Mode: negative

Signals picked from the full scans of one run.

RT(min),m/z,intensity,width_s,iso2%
16.53,951.778,6.3e1,11,-
16.53,740.349,6.2e1,8,-
16.53,495.335,5.9e1,5,-
16.53,481.335,3.3e1,6,-
16.53,1149.875,3.3e1,5,-
16.53,184.867,2.9e1,10,-
16.53,1047.810,2.9e1,5,-
16.53,263.170,2.1e1,11,-
16.53,1104.813,1.8e1,7,-
16.53,760.624,1.7e1,8,-
16.53,1240.889,1.2e1,3,-
16.54,293.183,3.9e1,4,-
16.54,1115.871,1.8e1,5,-
16.54,1155.827,1.6e1,4,-
16.54,931.642,1.3e1,5,-
16.55,1173.817,1.8e1,4,-
16.55,1352.022,1.5e1,2,-
16.56,199.857,6.5e1,12,-
16.56,1122.880,5.0e1,14,-
16.56,641.450,4.2e1,7,-
16.56,1091.856,4.0e1,3,-
16.56,1035.773,1.6e1,3,-
16.56,524.350,1.4e1,4,-
16.57,144.927,3.2e1,14,-
16.57,118.933,1.8e1,3,-
16.57,714.477,1.6e1,5,-
16.57,1209.871,1.4e1,4,-
16.58,909.722,2.0e1,5,-
16.59,1137.847,2.5e1,4,-
16.59,807.625,2.3e1,4,-
16.59,596.250,2.1e1,4,-
16.59,640.439,1.6e1,5,-
16.60,669.512,5.6e1,15,-
16.60,997.812,5.0e1,8,-
16.60,293.188,3.4e1,4,-
16.60,1179.869,1.2e1,5,-
16.61,614.462,5.4e1,6,-
16.61,916.662,2.6e1,5,-
16.61,1255.899,2.4e1,6,-
16.61,926.238,2.1e1,4,-
16.61,953.805,1.9e1,4,-
16.62,1147.873,4.8e1,5,-
16.62,485.290,4.6e1,5,-
16.62,1063.803,3.6e1,10,-
16.62,1162.897,2.6e1,7,-
16.62,916.682,2.3e1,4,-
16.62,1130.859,1.7e1,2,-
16.62,1281.938,1.5e1,5,-
16.62,1219.855,1.1e1,4,-
16.63,713.504,3.1e1,7,-
16.63,1167.872,2.2e1,8,-
16.63,182.993,1.9e1,7,-
16.63,1156.837,1.7e1,9,-
16.63,655.525,4.1e1,3,-
16.63,134.898,3.9e1,30,-
16.63,925.254,3.8e1,3,-
16.63,1353.030,1.6e1,4,-
16.63,1079.787,1.6e1,5,-
16.64,325.189,2.7e1,9,-
16.64,1297.934,1.9e1,6,-
16.64,637.158,1.0e1,7,-
16.65,1108.860,4.1e1,8,-
16.65,395.263,3.0e1,8,-
16.65,102.936,2.4e1,12,-
16.65,1268.911,1.7e1,3,-
16.66,985.810,2.9e1,4,-
16.67,437.344,3.8e1,3,-
16.67,915.670,3.2e1,3,-
16.67,656.516,2.6e1,14,-
16.67,263.173,1.8e1,4,-
16.67,1001.274,1.5e1,7,-
16.68,807.643,2.4e1,4,-
16.68,917.683,2.1e1,3,-
16.68,1099.820,1.9e1,3,-
16.68,616.375,1.7e1,5,-
16.68,904.701,4.8e1,4,-
16.68,670.518,4.3e1,6,-
16.68,1151.865,3.3e1,9,-
16.68,1023.740,1.6e1,6,-
16.69,831.631,5.4e1,18,-
16.69,999.814,4.4e1,10,-
16.69,991.738,1.5e1,2,-
16.70,997.804,5.1e1,8,-
16.70,806.632,3.9e1,7,-
16.70,1173.809,2.7e1,7,-
16.70,764.583,2.5e1,5,-
16.70,910.727,2.4e1,4,-
16.70,1352.032,1.8e1,7,-
16.70,1171.858,1.7e1,2,-
16.71,1048.784,3.7e1,5,-
16.71,1131.835,2.9e1,3,-
16.71,1109.849,2.7e1,6,-
16.71,1012.798,1.9e1,8,-
16.71,1008.741,1.6e1,5,-
16.71,793.577,1.3e1,4,-
16.72,998.827,4.5e1,9,-
16.72,1000.825,3.8e1,6,-
16.72,1104.857,3.3e1,8,-
16.72,114.939,3.2e1,19,-
16.72,481.343,2.9e1,7,-
